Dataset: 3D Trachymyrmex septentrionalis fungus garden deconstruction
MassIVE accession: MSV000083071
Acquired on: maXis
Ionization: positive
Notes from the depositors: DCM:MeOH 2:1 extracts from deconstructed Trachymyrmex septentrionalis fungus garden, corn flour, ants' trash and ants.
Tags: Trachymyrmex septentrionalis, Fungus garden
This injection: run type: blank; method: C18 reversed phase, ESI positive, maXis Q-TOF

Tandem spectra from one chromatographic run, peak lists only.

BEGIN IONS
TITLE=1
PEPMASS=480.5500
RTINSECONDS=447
480.553 100
126.095 7
95.078 7
338.374 7
180.895 6
425.817 6
389.793 6
356.062 6
213.158 6
225.042 6
340.386 5
END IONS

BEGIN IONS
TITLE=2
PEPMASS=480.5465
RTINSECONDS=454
480.546 100
256.304 10
199.094 6
223.069 6
158.963 6
98.104 6
256.252 6
324.169 6
207.044 5
189.012 5
450.496 5
END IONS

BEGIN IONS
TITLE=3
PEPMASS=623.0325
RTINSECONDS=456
540.006 100
623.033 90
477.989 41
558.016 30
475.993 25
455.987 22
393.970 18
415.973 15
413.976 15
331.951 11
351.958 10
541.011 10
289.945 9
457.984 7
END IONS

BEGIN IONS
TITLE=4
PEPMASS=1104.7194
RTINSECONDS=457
682.639 100
683.631 33
680.656 17
684.639 14
282.280 7
300.295 6
445.078 5
283.281 5
681.634 5
664.626 4
265.253 4
646.610 3
484.220 3
264.282 3
END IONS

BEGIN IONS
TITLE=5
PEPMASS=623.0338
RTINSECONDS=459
540.006 100
623.033 84
477.990 40
558.019 30
475.995 27
393.970 25
455.989 19
413.977 17
331.953 15
415.972 15
541.009 10
351.959 9
329.957 8
457.984 8
END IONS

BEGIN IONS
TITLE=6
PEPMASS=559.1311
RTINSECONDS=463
559.133 100
226.049 7
285.013 7
227.040 6
299.058 5
358.073 5
225.046 4
287.006 4
301.067 4
300.065 3
288.008 3
301.215 3
355.068 3
223.063 3
END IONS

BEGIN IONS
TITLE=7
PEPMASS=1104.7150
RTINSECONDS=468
682.636 100
683.643 36
684.656 20
680.655 17
681.661 14
664.639 11
282.289 5
665.621 4
666.627 4
301.288 4
125.134 4
682.533 3
253.077 3
453.332 3
END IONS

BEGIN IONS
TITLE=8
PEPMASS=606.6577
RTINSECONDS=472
606.655 100
267.270 16
296.330 10
604.616 9
109.105 8
300.324 7
604.649 7
268.266 6
328.886 6
463.244 5
381.271 5
153.142 4
284.319 4
352.382 4
END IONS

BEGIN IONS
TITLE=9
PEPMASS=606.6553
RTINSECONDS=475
606.651 100
323.327 11
267.262 11
324.348 10
352.390 10
590.670 10
340.393 8
139.126 6
341.105 6
186.101 6
192.077 5
264.931 5
298.305 5
158.969 5
END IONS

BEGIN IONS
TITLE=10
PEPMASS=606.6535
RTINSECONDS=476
606.654 100
323.343 15
200.950 9
296.327 7
340.393 6
179.113 6
192.915 6
207.208 6
298.348 5
547.347 5
203.168 5
261.187 5
END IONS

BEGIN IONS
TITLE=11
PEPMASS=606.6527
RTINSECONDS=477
606.659 100
604.647 8
323.327 8
280.299 6
296.329 5
209.076 4
267.272 4
590.658 4
284.331 4
596.239 4
324.343 3
341.399 3
165.164 3
191.173 3
END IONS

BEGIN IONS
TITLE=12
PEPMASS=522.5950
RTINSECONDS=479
522.600 100
520.582 10
204.063 8
506.573 7
296.336 7
201.072 7
367.245 6
462.298 6
104.106 6
335.065 6
363.185 6
402.078 6
185.136 5
325.165 5
END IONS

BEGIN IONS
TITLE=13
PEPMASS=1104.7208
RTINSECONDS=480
682.635 100
683.637 52
680.647 22
665.630 11
681.644 10
684.630 8
664.621 7
358.293 7
300.287 6
685.634 5
282.269 4
437.158 4
443.391 3
348.006 3
END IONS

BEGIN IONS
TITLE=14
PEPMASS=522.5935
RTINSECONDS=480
522.593 100
520.570 8
506.548 7
123.113 7
214.127 7
453.161 7
272.290 7
271.270 6
193.086 6
190.924 6
480.975 6
449.418 5
231.175 5
242.291 5
END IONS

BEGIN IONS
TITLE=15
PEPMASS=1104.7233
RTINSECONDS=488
682.627 100
683.638 73
680.646 31
664.631 15
684.630 15
681.650 13
300.282 12
265.254 8
646.604 7
685.643 7
283.012 6
942.663 6
665.591 5
684.216 5
END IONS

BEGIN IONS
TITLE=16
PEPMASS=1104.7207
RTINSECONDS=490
682.634 100
683.655 73
680.662 38
681.676 30
684.648 14
664.621 13
300.293 13
216.930 12
682.058 9
445.080 8
319.336 7
680.519 7
263.252 7
359.098 6
END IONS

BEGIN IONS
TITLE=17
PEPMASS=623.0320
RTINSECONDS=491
539.997 100
477.984 40
558.008 32
393.967 27
475.984 24
455.982 22
415.964 17
413.971 16
331.950 14
541.002 13
620.694 10
351.956 9
269.937 8
287.944 8
END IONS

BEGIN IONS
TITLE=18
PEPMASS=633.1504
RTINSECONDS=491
633.148 100
357.069 10
223.065 7
299.062 6
355.066 5
285.010 4
301.057 4
358.066 3
287.006 3
356.073 3
225.065 3
286.008 2
224.060 2
361.030 2
END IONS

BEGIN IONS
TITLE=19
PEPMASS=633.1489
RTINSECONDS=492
633.147 100
357.066 9
301.058 6
356.067 5
355.069 5
223.063 5
225.052 5
299.060 5
300.059 4
358.066 4
287.006 3
285.010 3
224.065 3
361.026 3
END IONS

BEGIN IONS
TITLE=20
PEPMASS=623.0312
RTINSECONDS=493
540.003 100
623.028 96
477.982 31
558.013 28
393.968 22
475.990 22
455.983 19
413.972 19
415.969 15
331.952 12
351.956 10
541.001 9
620.691 8
289.942 6
END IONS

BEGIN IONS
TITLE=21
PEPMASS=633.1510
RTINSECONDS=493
633.145 100
357.065 20
299.056 12
225.048 12
287.008 11
361.030 10
301.059 8
355.070 7
305.019 7
285.011 7
300.054 6
223.064 6
356.062 5
286.006 5
END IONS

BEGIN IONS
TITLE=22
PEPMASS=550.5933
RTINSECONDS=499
550.592 100
296.329 26
267.263 23
284.324 9
548.584 7
298.304 6
297.334 6
295.301 5
282.314 4
534.596 4
109.105 3
349.295 3
226.966 3
269.278 3
END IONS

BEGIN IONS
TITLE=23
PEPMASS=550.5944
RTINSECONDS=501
550.595 100
296.333 14
267.269 9
548.599 5
534.607 4
296.299 3
297.328 3
165.051 3
137.137 2
338.378 2
298.313 2
121.103 2
150.144 2
284.336 2
END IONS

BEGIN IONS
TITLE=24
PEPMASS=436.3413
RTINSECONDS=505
149.027 100
167.035 9
151.029 8
301.123 7
150.029 6
184.904 6
121.102 6
231.026 6
275.246 6
263.159 5
256.965 5
96.092 5
121.031 5
END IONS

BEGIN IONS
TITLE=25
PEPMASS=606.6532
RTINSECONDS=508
606.651 100
267.268 7
296.329 6
352.377 6
323.329 5
590.641 5
297.345 5
284.312 4
604.643 4
354.388 4
284.336 3
112.120 3
333.242 2
298.308 2
END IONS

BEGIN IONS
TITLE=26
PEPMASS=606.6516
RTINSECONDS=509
606.656 100
267.270 12
296.336 8
323.325 8
604.633 7
352.389 6
590.660 5
604.674 4
153.059 3
268.268 3
324.333 3
100.116 3
142.133 2
326.381 2
END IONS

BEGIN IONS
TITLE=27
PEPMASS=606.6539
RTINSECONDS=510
606.654 100
352.390 11
267.268 8
323.331 6
340.400 5
604.651 5
123.115 4
590.669 4
324.340 4
296.331 3
325.345 3
268.261 3
284.330 3
342.424 2
END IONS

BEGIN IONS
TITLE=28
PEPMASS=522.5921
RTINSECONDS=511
522.596 100
520.582 11
481.282 8
270.315 7
223.063 6
268.299 5
482.283 4
239.087 4
239.235 4
252.269 4
296.333 4
282.292 3
291.099 3
284.334 3
END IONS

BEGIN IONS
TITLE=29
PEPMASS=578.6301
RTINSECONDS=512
578.626 100
324.361 24
267.272 13
576.646 13
270.317 13
562.609 10
268.296 9
327.382 9
560.598 9
300.325 8
356.385 8
256.297 7
296.330 7
120.996 7
END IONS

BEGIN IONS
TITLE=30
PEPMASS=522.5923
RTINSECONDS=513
522.593 100
481.278 7
520.580 7
270.325 6
239.236 5
95.088 5
268.304 4
520.485 3
267.263 3
297.332 3
299.306 3
121.103 3
151.151 3
269.309 2
END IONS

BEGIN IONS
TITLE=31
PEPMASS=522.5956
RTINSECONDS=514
522.595 100
268.305 6
520.593 5
239.236 5
270.316 5
271.316 5
520.561 4
481.264 4
296.319 4
296.350 4
267.274 3
135.120 3
520.458 3
212.243 3
END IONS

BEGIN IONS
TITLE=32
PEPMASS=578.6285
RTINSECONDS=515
270.316 100
296.339 84
576.640 82
295.304 67
184.893 59
300.323 59
239.241 50
562.634 50
340.398 42
282.279 40
268.295 39
267.257 36
123.119 35
407.141 35
END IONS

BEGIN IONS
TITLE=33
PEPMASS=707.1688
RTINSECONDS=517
707.169 100
357.067 5
355.069 4
299.061 4
356.070 4
361.024 4
223.065 3
301.057 3
300.062 3
225.051 2
359.027 2
360.030 2
431.087 2
358.067 2
END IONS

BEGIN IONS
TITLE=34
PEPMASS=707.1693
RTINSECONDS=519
707.167 100
357.068 7
223.063 7
355.069 6
224.064 5
356.068 4
359.033 4
225.056 3
360.034 3
167.056 3
301.057 3
287.007 3
299.063 3
300.064 3
END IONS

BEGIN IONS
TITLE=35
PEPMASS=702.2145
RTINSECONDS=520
299.061 100
355.069 97
225.041 59
285.004 54
359.031 50
223.064 40
357.067 37
429.083 29
167.058 27
361.024 23
303.020 22
300.061 22
356.068 22
360.025 21
END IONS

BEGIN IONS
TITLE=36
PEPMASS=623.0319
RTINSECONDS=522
540.006 100
623.032 85
477.991 41
558.016 35
475.995 27
393.971 24
455.990 21
620.706 21
541.008 16
415.973 15
413.977 14
331.953 13
351.961 11
289.944 10
END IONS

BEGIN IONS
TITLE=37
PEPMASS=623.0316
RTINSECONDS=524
540.006 100
623.032 93
477.989 39
558.016 33
620.706 27
393.970 21
455.987 21
475.994 18
415.971 14
331.952 14
413.977 13
541.011 11
351.958 8
457.981 8
END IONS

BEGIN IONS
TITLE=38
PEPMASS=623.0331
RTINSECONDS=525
540.005 100
623.032 84
477.989 41
558.018 33
475.993 28
455.986 24
393.970 23
620.703 21
413.977 15
331.952 15
415.975 13
541.006 13
351.960 10
457.979 7
END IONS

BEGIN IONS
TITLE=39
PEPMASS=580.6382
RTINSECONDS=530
580.633 100
578.645 96
300.316 26
296.323 22
324.361 17
268.301 15
225.039 15
325.329 12
295.299 12
312.355 10
282.275 9
149.057 9
352.409 9
284.288 9
END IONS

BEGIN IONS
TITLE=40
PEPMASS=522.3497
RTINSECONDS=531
520.578 100
239.236 71
365.161 68
270.314 56
97.113 52
190.903 51
309.106 49
522.351 48
442.817 46
254.276 45
481.286 44
153.135 42
310.343 42
96.093 41
END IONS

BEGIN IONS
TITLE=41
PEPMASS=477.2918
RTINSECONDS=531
253.043 100
309.106 44
365.165 18
147.118 17
254.046 15
271.053 6
310.113 6
366.173 5
328.122 4
105.072 3
148.123 3
327.110 3
327.092 2
178.016 2
END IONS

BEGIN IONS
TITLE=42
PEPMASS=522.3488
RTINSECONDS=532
520.591 100
284.326 76
184.889 45
271.318 39
310.341 36
267.268 33
310.106 32
296.322 31
270.315 30
97.068 28
149.135 26
520.476 25
368.162 24
485.325 23
END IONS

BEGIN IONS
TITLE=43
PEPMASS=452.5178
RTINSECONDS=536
452.518 100
300.326 57
301.332 9
282.314 6
200.242 2
187.039 2
114.089 2
227.142 1
333.158 1
173.135 1
229.269 1
168.997 1
184.891 1
216.231 1
END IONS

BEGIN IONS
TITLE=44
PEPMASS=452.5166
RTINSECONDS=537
452.518 100
300.324 52
200.240 4
301.324 3
187.036 2
282.320 2
228.273 2
229.271 1
367.258 1
258.156 1
182.889 1
283.313 1
95.090 1
192.070 1
END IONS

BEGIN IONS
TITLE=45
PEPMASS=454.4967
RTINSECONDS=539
300.324 100
452.516 67
301.326 22
282.315 7
338.374 6
187.043 3
284.330 3
339.382 3
400.420 2
END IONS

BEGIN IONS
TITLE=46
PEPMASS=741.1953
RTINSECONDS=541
299.061 100
359.027 51
167.056 50
239.095 35
300.063 27
225.043 25
415.035 18
344.976 17
360.030 14
301.059 14
355.069 12
281.051 12
149.046 11
285.008 9
END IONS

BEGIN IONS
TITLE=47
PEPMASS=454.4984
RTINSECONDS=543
300.325 100
452.516 37
301.330 22
282.312 7
302.337 5
200.237 5
283.321 3
END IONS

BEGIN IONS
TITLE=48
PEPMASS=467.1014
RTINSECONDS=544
467.102 100
297.336 3
338.377 3
296.332 3
355.227 2
198.227 2
213.098 2
212.237 2
282.315 2
128.146 2
357.403 2
211.097 2
330.379 2
359.019 2
END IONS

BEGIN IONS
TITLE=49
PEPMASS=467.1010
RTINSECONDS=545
467.101 100
356.392 33
282.315 8
464.525 5
328.341 5
107.968 5
305.796 5
123.119 5
240.267 5
296.341 4
109.064 4
300.189 4
254.271 4
145.964 4
END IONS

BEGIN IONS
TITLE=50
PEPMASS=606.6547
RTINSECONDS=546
606.653 100
323.329 11
296.327 9
267.267 6
352.389 5
590.662 5
604.666 5
284.331 4
268.265 4
353.388 4
604.586 4
603.554 4
324.345 3
282.313 3
END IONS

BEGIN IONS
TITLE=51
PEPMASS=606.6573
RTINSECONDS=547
606.655 100
267.266 11
323.328 10
296.330 9
340.397 8
297.336 6
324.328 6
352.396 6
284.326 5
604.676 5
338.380 4
270.319 4
282.311 3
109.105 3
END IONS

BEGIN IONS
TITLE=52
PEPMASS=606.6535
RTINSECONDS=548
606.655 100
352.394 10
296.330 8
323.327 7
284.333 6
604.668 6
267.276 6
604.595 4
604.429 4
298.312 4
137.135 4
340.399 3
121.101 3
437.202 3
END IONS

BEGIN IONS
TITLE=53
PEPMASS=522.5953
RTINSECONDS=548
522.594 100
520.579 11
239.242 6
270.311 5
124.124 5
225.056 5
119.095 4
296.326 4
268.306 4
300.324 4
123.116 3
267.254 3
227.014 3
200.237 3
END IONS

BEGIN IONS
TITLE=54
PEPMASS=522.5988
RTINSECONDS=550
522.594 100
254.286 9
270.322 8
296.333 8
506.581 6
520.576 6
267.270 5
239.233 4
268.301 4
137.148 3
425.170 3
200.205 3
437.855 3
445.425 3
END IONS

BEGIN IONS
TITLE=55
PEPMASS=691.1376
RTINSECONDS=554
691.138 100
299.060 7
357.067 6
223.065 6
300.061 3
301.057 3
225.060 3
360.030 2
355.071 2
356.072 2
358.074 2
302.056 2
359.026 2
227.044 2
END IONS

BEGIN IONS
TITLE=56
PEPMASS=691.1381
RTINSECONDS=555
691.138 100
299.062 9
301.057 7
223.065 7
357.069 6
225.043 6
355.066 5
356.072 4
300.064 4
224.064 4
227.038 3
285.008 2
361.023 2
358.070 2
END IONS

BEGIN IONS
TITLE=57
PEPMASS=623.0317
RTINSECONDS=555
623.034 100
540.006 98
477.989 41
558.017 29
620.707 26
393.970 24
475.992 20
331.952 19
455.986 17
413.975 15
415.973 14
541.005 11
457.986 10
351.954 9
END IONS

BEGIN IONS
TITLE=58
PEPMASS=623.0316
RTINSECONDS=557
623.030 100
540.004 98
620.705 38
558.016 37
477.988 35
455.987 21
475.992 21
393.968 20
415.971 15
413.977 14
541.008 13
351.957 11
331.952 10
289.946 9
END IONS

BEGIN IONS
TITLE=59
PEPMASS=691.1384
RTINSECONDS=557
691.138 100
689.506 11
299.058 9
355.074 8
357.068 7
225.060 7
300.063 7
356.068 6
223.061 6
575.506 5
195.097 5
284.811 4
285.010 4
303.064 4
END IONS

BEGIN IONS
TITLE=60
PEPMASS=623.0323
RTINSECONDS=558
540.004 100
623.032 94
620.702 32
558.018 30
477.989 29
455.989 23
393.970 22
475.991 21
413.975 15
541.006 14
415.973 12
299.061 10
289.944 9
331.954 9
END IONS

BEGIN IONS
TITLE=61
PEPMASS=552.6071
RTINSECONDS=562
550.597 100
552.615 83
296.330 47
356.387 18
267.262 16
272.292 10
550.515 8
534.603 8
357.384 7
270.321 7
120.081 6
121.105 6
163.151 6
380.383 6
END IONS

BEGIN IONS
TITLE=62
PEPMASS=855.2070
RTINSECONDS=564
855.207 100
355.070 17
357.067 13
356.070 12
299.062 9
359.027 7
371.100 7
223.064 5
360.030 5
373.091 5
431.085 5
300.064 4
285.009 4
430.087 4
END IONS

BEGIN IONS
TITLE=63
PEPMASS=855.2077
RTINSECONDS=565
855.206 100
355.069 14
357.066 10
356.070 9
299.062 7
359.028 6
223.064 5
285.008 4
361.026 4
300.060 4
360.029 4
301.060 4
358.067 3
371.099 3
END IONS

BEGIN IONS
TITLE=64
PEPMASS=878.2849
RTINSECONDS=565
541.123 100
542.128 49
467.101 38
433.073 30
359.056 27
355.069 25
543.120 24
285.030 20
468.097 20
299.059 19
544.121 17
239.096 16
615.143 16
211.020 14
END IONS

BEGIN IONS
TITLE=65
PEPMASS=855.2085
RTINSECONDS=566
855.207 100
355.069 17
357.068 13
356.071 12
299.063 12
359.031 11
223.066 11
360.031 6
300.070 5
358.067 5
285.011 5
371.103 5
286.007 5
361.027 5
END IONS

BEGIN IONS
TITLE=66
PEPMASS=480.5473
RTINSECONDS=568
480.550 100
328.359 27
224.116 5
256.303 4
245.268 4
329.359 4
300.323 3
303.160 3
352.393 3
225.125 3
284.330 3
354.368 3
356.391 3
148.051 3
END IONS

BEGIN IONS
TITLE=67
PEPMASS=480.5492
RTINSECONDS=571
480.547 100
328.358 11
184.088 8
225.122 7
338.375 4
226.136 3
224.114 3
478.525 3
329.369 3
423.221 3
317.145 3
209.080 3
228.269 2
303.135 2
END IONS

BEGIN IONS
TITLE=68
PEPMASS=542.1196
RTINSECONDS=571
542.121 100
539.620 13
538.615 13
311.289 5
540.617 3
347.972 3
300.333 3
301.329 3
299.055 3
540.522 3
301.059 2
303.057 2
283.286 2
284.291 2
END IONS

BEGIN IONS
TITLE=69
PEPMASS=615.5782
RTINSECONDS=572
615.582 100
196.167 6
223.059 6
355.374 5
613.520 5
451.229 5
292.197 5
162.976 4
203.178 4
613.011 4
571.483 4
END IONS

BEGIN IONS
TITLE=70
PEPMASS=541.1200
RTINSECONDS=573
541.120 100
538.619 9
537.615 4
301.060 3
167.057 2
300.063 2
299.062 2
300.323 1
302.057 1
149.043 1
END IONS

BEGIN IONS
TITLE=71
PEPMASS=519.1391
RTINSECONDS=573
299.061 100
167.055 50
344.976 31
300.059 30
283.027 23
239.098 19
281.050 17
359.025 15
301.062 14
223.061 10
225.043 9
360.024 8
149.049 8
168.057 7
END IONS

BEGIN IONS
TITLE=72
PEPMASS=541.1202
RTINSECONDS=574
541.122 100
538.618 16
537.614 9
301.063 3
539.618 2
167.057 2
299.063 2
300.062 2
300.326 1
169.053 1
302.061 1
345.973 1
346.980 1
285.338 1
END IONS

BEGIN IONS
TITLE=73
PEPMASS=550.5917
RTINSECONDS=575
550.588 100
296.328 44
267.268 14
356.386 11
340.401 9
338.380 9
548.502 9
282.314 8
284.327 7
272.293 7
548.610 6
314.304 5
95.096 5
109.102 5
END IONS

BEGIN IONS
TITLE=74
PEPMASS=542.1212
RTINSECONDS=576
542.121 100
539.616 23
538.613 14
540.615 4
301.061 4
300.328 3
540.576 3
499.270 3
256.271 3
168.063 3
285.312 3
257.267 2
228.046 2
169.057 2
END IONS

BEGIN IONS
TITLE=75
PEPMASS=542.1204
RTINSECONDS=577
542.120 100
539.629 34
538.617 16
300.069 8
284.328 8
284.293 5
256.263 5
282.307 5
301.056 5
539.518 5
302.059 5
385.409 4
540.530 4
300.321 4
END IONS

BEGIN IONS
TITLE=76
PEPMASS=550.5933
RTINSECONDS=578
267.266 100
356.384 67
296.328 67
272.295 48
534.596 40
548.594 33
282.308 29
284.335 28
268.304 25
338.369 19
509.556 19
535.589 19
237.079 19
298.344 16
END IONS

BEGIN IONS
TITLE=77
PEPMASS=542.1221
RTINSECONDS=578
542.120 100
539.620 39
538.619 37
301.327 15
282.316 11
540.547 8
539.518 8
283.273 7
282.282 7
123.123 6
510.544 6
312.304 6
184.892 6
499.275 6
END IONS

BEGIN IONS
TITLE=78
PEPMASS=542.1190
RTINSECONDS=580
539.624 100
538.618 74
542.122 71
256.264 26
300.327 22
301.336 16
539.568 15
538.566 12
285.332 11
436.478 11
283.258 10
302.058 10
216.223 10
540.542 9
END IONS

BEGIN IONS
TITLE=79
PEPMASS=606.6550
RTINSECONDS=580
606.654 100
296.328 14
267.265 11
323.332 9
352.392 8
590.668 7
328.340 7
604.668 6
324.319 5
323.288 5
282.316 5
326.349 5
375.256 5
327.379 5
END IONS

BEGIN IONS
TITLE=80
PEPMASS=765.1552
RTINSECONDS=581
765.158 100
299.065 13
223.062 11
301.057 10
357.063 9
356.068 8
225.045 7
224.063 7
300.064 7
355.067 5
358.069 4
361.022 4
285.002 4
374.096 4
END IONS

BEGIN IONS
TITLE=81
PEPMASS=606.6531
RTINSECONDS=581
606.655 100
296.332 19
323.333 14
267.265 10
147.116 8
604.671 8
352.389 7
604.626 6
324.289 5
97.107 5
229.193 5
523.640 5
95.089 5
282.313 5
END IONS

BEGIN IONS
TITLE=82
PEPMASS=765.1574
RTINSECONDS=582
765.157 100
299.064 16
355.067 11
300.064 11
301.059 11
223.063 9
356.072 8
357.069 7
225.043 7
224.061 6
361.029 5
285.011 5
286.009 4
359.028 4
END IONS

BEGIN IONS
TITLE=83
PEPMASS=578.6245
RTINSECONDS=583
578.625 100
300.330 22
298.318 14
576.649 12
282.307 9
268.272 8
239.237 8
270.314 7
301.336 7
268.299 7
296.329 7
163.147 6
299.349 5
197.068 5
END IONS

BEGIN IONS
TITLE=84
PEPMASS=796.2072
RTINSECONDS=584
796.200 100
237.079 37
358.062 24
357.071 22
301.060 19
239.082 19
360.030 18
431.087 16
300.065 16
299.065 15
355.067 13
374.096 12
285.016 12
359.028 11
END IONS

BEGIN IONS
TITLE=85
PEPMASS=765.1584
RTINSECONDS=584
765.155 100
357.070 19
300.062 14
227.043 11
356.070 10
297.080 10
286.012 9
363.028 9
223.058 8
301.062 8
355.081 8
373.082 8
287.016 7
302.056 7
END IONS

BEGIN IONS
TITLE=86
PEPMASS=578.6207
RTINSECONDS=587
578.628 100
300.327 35
576.628 23
270.311 12
326.378 12
296.331 11
575.524 10
282.284 9
267.269 9
107.050 8
110.110 8
576.400 7
135.122 6
563.618 6
END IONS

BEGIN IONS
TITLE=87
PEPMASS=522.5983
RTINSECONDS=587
522.595 100
268.297 11
520.584 10
270.310 9
271.319 8
267.234 7
360.029 7
169.052 7
135.116 6
256.290 6
310.349 6
328.288 6
354.365 6
149.050 6
END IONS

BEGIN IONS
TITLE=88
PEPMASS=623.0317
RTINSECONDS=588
623.030 100
540.005 93
620.708 54
477.989 47
455.982 27
558.013 27
393.966 23
541.011 21
413.976 18
415.970 17
475.986 15
331.945 12
416.963 10
559.017 10
END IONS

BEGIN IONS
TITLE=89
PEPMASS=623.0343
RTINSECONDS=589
540.005 100
623.029 81
620.702 60
477.985 46
558.017 35
455.986 35
393.964 32
413.976 26
475.989 23
415.971 20
541.009 18
331.957 17
351.960 16
373.966 13
END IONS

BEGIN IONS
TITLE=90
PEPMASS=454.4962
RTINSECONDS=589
300.325 100
301.323 24
452.518 8
282.309 7
338.374 5
283.312 5
357.396 4
132.132 3
286.340 3
200.236 3
339.405 3
341.389 3
368.986 3
324.357 3
END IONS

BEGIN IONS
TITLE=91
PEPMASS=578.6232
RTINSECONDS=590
578.623 100
300.327 27
576.630 11
268.299 6
97.105 6
296.307 5
340.354 4
267.264 4
133.103 4
239.241 4
282.321 4
341.395 4
340.392 3
575.435 3
END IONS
